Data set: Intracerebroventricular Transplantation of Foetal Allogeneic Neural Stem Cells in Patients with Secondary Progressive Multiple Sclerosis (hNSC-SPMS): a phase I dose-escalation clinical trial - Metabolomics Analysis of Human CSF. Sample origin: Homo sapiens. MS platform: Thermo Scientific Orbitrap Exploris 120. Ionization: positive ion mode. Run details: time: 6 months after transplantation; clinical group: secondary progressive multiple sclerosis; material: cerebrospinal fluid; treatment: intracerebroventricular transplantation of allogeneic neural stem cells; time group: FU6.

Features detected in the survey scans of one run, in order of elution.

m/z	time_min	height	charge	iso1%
577.1060	2.38	7.5e4	1	33
278.2478	2.38	6.9e4	-	-
482.1365	2.38	6.4e4	-	-
762.1805	2.38	5.9e4	-	-
341.3163	2.38	5.8e4	-	-
835.1241	2.38	5.6e4	1	60
204.1383	2.39	2.3e5	-	-
339.2894	2.39	7.6e4	-	-
745.1543	2.39	7.1e4	1	61
375.3106	2.39	6.6e4	-	-
632.1539	2.39	6.4e4	-	-
357.3000	2.39	3.6e5	1	19
149.0448	2.40	4.0e5	-	-
465.2800	2.40	2.2e5	1	19
770.8513	2.40	1.0e5	-	-
159.9692	2.40	5.9e4	-	-
474.9402	2.40	5.0e4	-	-
365.1360	2.40	7.2e5	1	17
167.0554	2.40	6.4e5	1	5
369.2248	2.40	5.9e5	-	-
298.0820	2.40	5.4e5	-	-
417.3452	2.40	5.2e5	1	22
294.9390	2.40	5.0e5	-	-
443.0312	2.40	4.9e5	1	23
388.2824	2.40	4.7e5	1	26
498.9014	2.40	4.3e5	1	13
406.1386	2.40	4.3e5	1	20
415.0871	2.40	4.0e5	-	-
135.0029	2.40	3.1e5	-	-
566.8889	2.40	2.5e5	-	-
270.9777	2.40	2.4e5	-	-
392.3136	2.40	2.2e5	1	26
433.0756	2.40	2.2e5	-	-
427.0678	2.40	2.0e5	-	-
741.1957	2.40	1.8e5	-	-
465.0133	2.40	1.8e5	-	-
742.1962	2.40	1.6e5	1	64
702.8639	2.40	1.4e5	1	15
547.0695	2.40	1.4e5	-	-
396.0703	2.40	1.1e5	-	-
338.2304	2.40	1.1e5	-	-
140.0682	2.40	1.0e5	-	-
469.0524	2.40	9.7e4	-	-
375.0948	2.40	7.8e4	-	-
357.0668	2.40	7.6e4	-	-
80.9479	2.40	7.4e4	-	-
683.0439	2.40	7.0e4	-	-
435.0723	2.40	6.3e4	-	-
393.1054	2.40	6.1e4	-	-
242.5324	2.40	5.5e4	-	-
906.8259	2.40	5.2e4	-	-
600.9883	2.40	5.2e4	-	-
190.0714	2.41	2.6e5	-	-
445.2561	2.41	7.3e4	-	-
434.1695	2.41	7.1e4	-	-
168.0550	2.41	6.8e4	-	-
300.0785	2.41	5.9e4	-	-
463.2644	2.41	4.3e5	1	27
209.1536	2.41	1.5e5	-	-
599.2394	2.41	1.3e5	-	-
667.2268	2.41	8.4e4	-	-
113.0711	2.42	5.4e5	1	11
373.2949	2.42	4.4e5	1	20
83.0605	2.42	4.1e5	-	-
124.0871	2.42	3.9e5	-	-
390.3215	2.42	3.6e5	1	24
407.1016	2.42	2.4e5	-	-
361.2222	2.42	1.7e5	-	-
87.0918	2.42	1.5e5	-	-
838.8388	2.42	7.3e4	-	-
101.0712	2.42	7.1e4	-	-
322.2717	2.42	5.9e4	-	-
555.0796	2.42	4.5e5	1	36
239.0949	2.42	3.4e5	-	-
367.2455	2.42	1.5e5	-	-
509.0739	2.42	1.5e5	1	33
221.0844	2.42	1.4e5	-	-
629.1958	2.42	1.2e5	-	-
368.3158	2.42	1.1e5	-	-
791.2495	2.42	9.6e4	1	59
630.1923	2.42	9.0e4	-	-
593.1583	2.42	7.1e4	1	53
577.0617	2.42	5.6e4	-	-
306.2639	2.43	2.0e5	-	-
547.0590	2.43	1.5e5	1	34
192.0841	2.43	1.3e5	-	-
776.2321	2.43	1.0e5	1	68
790.2486	2.43	9.5e4	-	-
99.0139	2.43	5.8e4	-	-
558.1348	2.43	4.3e5	-	-
631.0777	2.43	3.0e5	1	39
567.0616	2.43	2.3e5	-	-
366.3003	2.43	1.8e5	1	22
311.2193	2.43	1.3e5	-	-
586.0721	2.43	8.1e4	-	-
521.1183	2.43	6.6e5	1	36
632.1539	2.43	1.9e5	-	-
583.0927	2.43	1.7e5	-	-
584.1867	2.43	1.4e5	-	-
195.1015	2.43	9.6e4	-	-
89.5069	2.44	3.6e5	-	-
845.1142	2.44	8.7e4	-	-
282.2791	2.44	8.2e4	-	-
370.0568	2.44	1.6e5	-	-
82.0482	2.44	7.5e4	-	-
406.2929	2.45	4.7e5	1	31
279.1591	2.45	3.5e5	-	-
726.1416	2.45	2.2e5	-	-
348.2898	2.45	1.8e5	-	-
691.1385	2.45	3.6e5	-	-
694.1423	2.45	2.2e5	1	54
225.0429	2.45	1.0e5	-	-
735.2425	2.45	9.8e4	-	-
556.1556	2.46	4.8e5	1	32
356.0693	2.46	3.1e5	-	-
401.2876	2.46	4.5e5	-	-
373.0806	2.46	2.3e5	-	-
671.1531	2.46	1.5e5	-	-
765.1282	2.46	1.3e5	-	-
174.1277	2.47	1.7e5	-	-
727.1398	2.47	1.5e5	-	-
370.5567	2.47	1.1e5	-	-
357.2612	2.47	8.6e5	-	-
248.0589	2.47	8.5e5	-	-
299.0617	2.47	7.8e5	-	-
315.0931	2.47	6.4e5	-	-
298.0817	2.47	5.5e5	-	-
692.1452	2.47	4.5e5	-	-
382.0444	2.47	3.9e5	-	-
359.0286	2.47	3.8e5	-	-
463.2645	2.47	3.7e5	-	-
308.0257	2.47	3.6e5	-	-
599.2400	2.47	3.2e5	-	-
739.1063	2.47	3.2e5	1	64
322.0777	2.47	3.0e5	-	-
716.2289	2.47	2.5e5	-	-
449.1136	2.47	2.2e5	-	-
727.2109	2.47	1.6e5	-	-
341.0181	2.47	1.5e5	-	-
798.1398	2.47	1.3e5	-	-
224.0633	2.47	7.5e5	-	-
357.0670	2.47	3.8e5	-	-
693.1455	2.47	3.4e5	-	-
447.0999	2.47	1.7e5	-	-
217.1047	2.47	1.4e5	-	-
73.0465	2.47	1.3e5	-	-
316.0926	2.47	1.2e5	-	-
843.1438	2.48	6.0e5	1	74
281.0514	2.48	2.8e5	-	-
392.3138	2.48	2.4e5	-	-
79.0291	2.48	2.1e5	-	-
331.2844	2.48	1.7e5	-	-
300.0611	2.48	1.3e5	-	-
264.0904	2.48	1.2e5	-	-
158.0964	2.48	1.1e5	-	-
87.0918	2.48	8.2e5	-	-
388.2822	2.48	1.8e5	-	-
374.0976	2.48	1.5e5	-	-
269.2086	2.49	1.2e5	-	-
735.2395	2.49	1.4e5	-	-
110.5216	2.49	1.3e5	-	-
113.9637	2.49	1.3e5	-	-
112.0181	2.49	1.0e5	-	-
80.0495	2.50	5.5e5	-	-
121.9663	2.50	3.8e5	-	-
569.2513	2.50	3.7e5	-	-
80.0369	2.50	1.8e5	-	-
69.0447	2.50	1.7e5	-	-
130.1591	2.50	1.5e5	-	-
141.9586	2.50	1.2e5	-	-
845.1138	2.50	1.8e5	1	62
431.0681	2.50	1.6e5	-	-
394.3293	2.50	1.5e5	-	-
547.0589	2.50	1.2e5	-	-
145.9792	2.50	1.1e5	-	-
523.1829	2.50	1.0e5	-	-
372.3475	2.50	8.8e4	-	-
796.2044	2.50	6.5e4	-	-
67.0416	2.50	5.8e4	-	-
531.3504	2.51	1.9e5	-	-
170.0964	2.51	8.5e4	-	-
390.1113	2.51	7.7e4	-	-
239.0950	2.51	6.7e4	-	-
101.1075	2.51	6.1e4	-	-
108.0684	2.51	5.9e4	-	-
487.3244	2.51	3.8e5	-	-
283.2243	2.51	1.6e5	-	-
110.5218	2.51	8.3e4	-	-
391.1087	2.51	6.4e4	-	-
790.2485	2.51	5.6e4	1	47
413.0905	2.52	2.4e5	1	19
308.2948	2.52	4.9e4	-	-
298.2741	2.52	8.7e5	1	20
443.2981	2.52	7.5e5	1	27
711.1294	2.52	2.9e5	1	67
103.9555	2.52	2.5e5	-	-
339.3006	2.52	8.3e4	-	-
634.4528	2.52	6.1e4	-	-
263.2370	2.52	5.1e4	-	-
280.2635	2.52	8.0e5	1	22
